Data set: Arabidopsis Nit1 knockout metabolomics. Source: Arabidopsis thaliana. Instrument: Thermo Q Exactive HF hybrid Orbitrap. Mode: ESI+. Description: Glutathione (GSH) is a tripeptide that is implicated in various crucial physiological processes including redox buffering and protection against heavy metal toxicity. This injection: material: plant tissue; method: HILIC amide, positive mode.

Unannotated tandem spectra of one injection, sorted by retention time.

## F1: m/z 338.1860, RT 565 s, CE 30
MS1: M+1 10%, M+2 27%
mass: [60.812, 74.819, 77.209, 84.145, 87.487, 88.736, 102.055, 164.074, 175.119]
I: [75, 76, 75, 66, 62, 65, 685, 569, 999]

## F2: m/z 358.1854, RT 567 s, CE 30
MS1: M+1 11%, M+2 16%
mass: [86.097, 175.119, 184.074]
I: [32, 70, 999]

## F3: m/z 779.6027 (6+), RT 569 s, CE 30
mass: [353.219, 391.196, 564.774, 621.316, 621.818, 638.367, 677.859, 678.360, 734.401, 734.899, 757.910, 758.410, 758.912, 813.431, 821.938, 822.438, 878.483, 878.984, 879.483, 966.203, 966.527, 966.861, 967.199, 992.045, 992.541, 1069.606, 1073.583, 1074.084, 1128.542, 1130.126, 1130.619, 1241.622, 1467.791, 1468.797, 1514.822, 1515.816]
I: [295, 256, 367, 696, 333, 297, 658, 481, 479, 300, 999, 784, 386, 260, 407, 255, 637, 611, 285, 579, 942, 788, 482, 302, 323, 258, 263, 294, 357, 265, 263, 363, 461, 349, 576, 449]

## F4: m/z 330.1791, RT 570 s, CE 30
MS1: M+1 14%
mass: [184.074]
I: [999]

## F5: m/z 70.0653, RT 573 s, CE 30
mass: [68.049, 70.065]
I: [23, 999]

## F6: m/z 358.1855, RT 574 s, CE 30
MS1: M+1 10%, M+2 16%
mass: [175.119, 184.074]
I: [78, 999]

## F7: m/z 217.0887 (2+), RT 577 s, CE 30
mass: [53.039, 57.070, 58.074, 72.081, 73.084, 95.049, 96.053, 106.048, 142.996, 144.000, 160.022, 161.026, 213.491, 217.089]
I: [41, 115, 55, 48, 54, 146, 189, 53, 699, 999, 699, 818, 201, 153]

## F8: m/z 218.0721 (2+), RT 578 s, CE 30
mass: [61.940, 68.050, 72.081, 76.040, 84.045, 84.081, 98.060, 112.587, 114.710, 129.102, 130.050, 130.539, 131.046, 134.068, 135.043, 140.016, 144.000, 144.048, 145.002, 147.113, 149.041, 149.556, 156.149, 161.751, 162.041, 163.553, 177.033, 186.556, 201.051, 203.067, 209.559, 243.080, 272.566, 297.072, 306.095, 393.636]
I: [63, 80, 298, 364, 999, 112, 289, 64, 62, 99, 361, 132, 92, 70, 713, 68, 75, 71, 65, 257, 112, 422, 63, 59, 133, 717, 536, 731, 279, 138, 450, 141, 64, 418, 67, 68]

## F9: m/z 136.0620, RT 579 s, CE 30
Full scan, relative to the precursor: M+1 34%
mass: [58.888, 68.990, 125.928, 136.062]
I: [10, 15, 10, 999]

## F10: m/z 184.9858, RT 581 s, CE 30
mass: [60.081, 61.084, 74.937, 87.100, 114.956, 115.964, 116.972, 117.980, 125.000, 126.003, 132.967, 133.975, 139.988, 161.970]
I: [117, 141, 36, 999, 169, 106, 167, 679, 417, 255, 151, 44, 55, 167]

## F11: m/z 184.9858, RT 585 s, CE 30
mass: [60.081, 61.084, 86.097, 87.100, 114.956, 115.964, 116.972, 117.980, 125.000, 126.003, 132.967, 139.988, 161.970]
I: [97, 138, 41, 999, 151, 79, 148, 515, 426, 289, 124, 45, 160]

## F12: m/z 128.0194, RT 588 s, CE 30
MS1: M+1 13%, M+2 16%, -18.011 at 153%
mass: [53.121, 119.327]
I: [965, 999]

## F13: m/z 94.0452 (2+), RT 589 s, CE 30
mass: [62.024, 71.029, 71.530, 80.034, 100.025]
I: [44, 999, 114, 286, 32]

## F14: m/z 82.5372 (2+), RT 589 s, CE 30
mass: [62.024, 71.029, 71.530, 80.034, 80.535, 100.025]
I: [54, 999, 122, 234, 35, 72]

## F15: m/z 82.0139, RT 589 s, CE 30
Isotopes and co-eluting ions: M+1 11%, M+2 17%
mass: [62.024, 71.029, 80.034]
I: [62, 999, 242]

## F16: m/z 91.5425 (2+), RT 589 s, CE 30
mass: [80.108, 97.295, 144.872, 170.062]
I: [707, 999, 738, 720]

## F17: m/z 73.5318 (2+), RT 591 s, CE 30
mass: [59.521, 62.024, 71.029, 71.530, 80.034, 82.014, 100.024, 118.035]
I: [79, 67, 999, 88, 188, 31, 161, 71]

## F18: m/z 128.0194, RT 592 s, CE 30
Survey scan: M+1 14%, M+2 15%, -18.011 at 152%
mass: [86.442, 94.821, 101.659, 124.471, 125.078]
I: [999, 852, 803, 763, 878]

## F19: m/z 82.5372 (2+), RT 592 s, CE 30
mass: [62.024, 71.029, 71.530, 80.035, 100.024]
I: [74, 999, 80, 241, 84]

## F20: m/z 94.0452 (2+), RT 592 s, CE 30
mass: [62.024, 71.029, 71.530, 80.035, 100.025]
I: [30, 999, 156, 316, 39]

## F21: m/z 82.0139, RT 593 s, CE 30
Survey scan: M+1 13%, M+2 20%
mass: [62.024, 71.029, 80.034]
I: [63, 999, 235]

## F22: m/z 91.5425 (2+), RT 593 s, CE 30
mass: [75.697, 81.507, 113.701, 148.747]
I: [999, 894, 961, 899]

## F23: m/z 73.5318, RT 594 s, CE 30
mass: [59.521, 62.024, 71.029, 71.530]
I: [85, 60, 999, 81]

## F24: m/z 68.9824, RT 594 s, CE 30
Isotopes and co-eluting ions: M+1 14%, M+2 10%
mass: [53.263, 54.198, 57.687, 60.199]
I: [999, 813, 875, 849]

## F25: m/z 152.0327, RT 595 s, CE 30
mass: [69.983, 82.014, 83.014, 86.993, 87.993, 100.024, 101.025, 105.003, 106.004, 110.009, 111.010, 119.036, 128.019, 129.020, 147.031]
I: [67, 43, 119, 39, 100, 88, 264, 35, 94, 33, 170, 95, 173, 999, 170]

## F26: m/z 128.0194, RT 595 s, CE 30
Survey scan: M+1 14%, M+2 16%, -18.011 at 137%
mass: [51.592, 54.218, 54.846, 57.495, 107.305, 118.034]
I: [788, 803, 911, 959, 999, 959]

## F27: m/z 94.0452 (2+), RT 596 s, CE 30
mass: [62.024, 71.029, 71.530, 80.034]
I: [32, 999, 122, 230]

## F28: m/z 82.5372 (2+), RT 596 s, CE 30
mass: [59.522, 62.024, 71.029, 71.530, 80.034, 100.024]
I: [35, 38, 999, 134, 271, 93]

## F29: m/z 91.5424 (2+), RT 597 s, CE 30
mass: [50.997, 53.159, 125.024, 130.496]
I: [714, 798, 999, 721]

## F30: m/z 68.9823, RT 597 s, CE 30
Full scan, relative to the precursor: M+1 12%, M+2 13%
mass: [51.838, 52.267, 66.063]
I: [972, 892, 999]

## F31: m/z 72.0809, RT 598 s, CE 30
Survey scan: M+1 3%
mass: [55.055, 72.081]
I: [17, 999]

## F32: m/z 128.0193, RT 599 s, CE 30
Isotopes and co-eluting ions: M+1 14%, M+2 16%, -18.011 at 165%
mass: [88.007]
I: [999]

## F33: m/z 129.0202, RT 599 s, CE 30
mass: [58.065, 72.081, 84.081, 112.112]
I: [134, 62, 255, 999]

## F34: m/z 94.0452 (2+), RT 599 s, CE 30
mass: [71.029, 71.530, 80.034]
I: [999, 131, 250]

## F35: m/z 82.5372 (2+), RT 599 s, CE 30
mass: [62.024, 71.029, 71.530, 80.035, 100.024]
I: [44, 999, 43, 225, 54]

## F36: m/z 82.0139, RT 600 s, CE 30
mass: [62.024, 71.029, 80.034]
I: [35, 999, 302]

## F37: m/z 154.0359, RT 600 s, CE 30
mass: [70.980, 84.011, 88.991, 102.022, 103.025, 107.001, 108.005, 109.959, 112.006, 113.010, 120.032, 121.036, 125.011, 130.017, 131.021, 148.027, 149.031]
I: [62, 69, 68, 417, 169, 229, 35, 45, 37, 134, 165, 127, 55, 833, 999, 211, 303]

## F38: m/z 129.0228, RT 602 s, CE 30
mass: [58.065, 72.081, 84.081, 112.112]
I: [132, 63, 250, 999]

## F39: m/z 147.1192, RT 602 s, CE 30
mass: [58.065, 62.022, 72.081, 73.084, 75.092, 76.095, 85.084, 112.112, 113.116, 130.143]
I: [49, 33, 999, 920, 46, 39, 54, 33, 414, 243]

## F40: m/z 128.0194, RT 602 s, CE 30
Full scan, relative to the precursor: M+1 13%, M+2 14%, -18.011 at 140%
mass: [51.339, 51.797, 65.893]
I: [796, 859, 999]
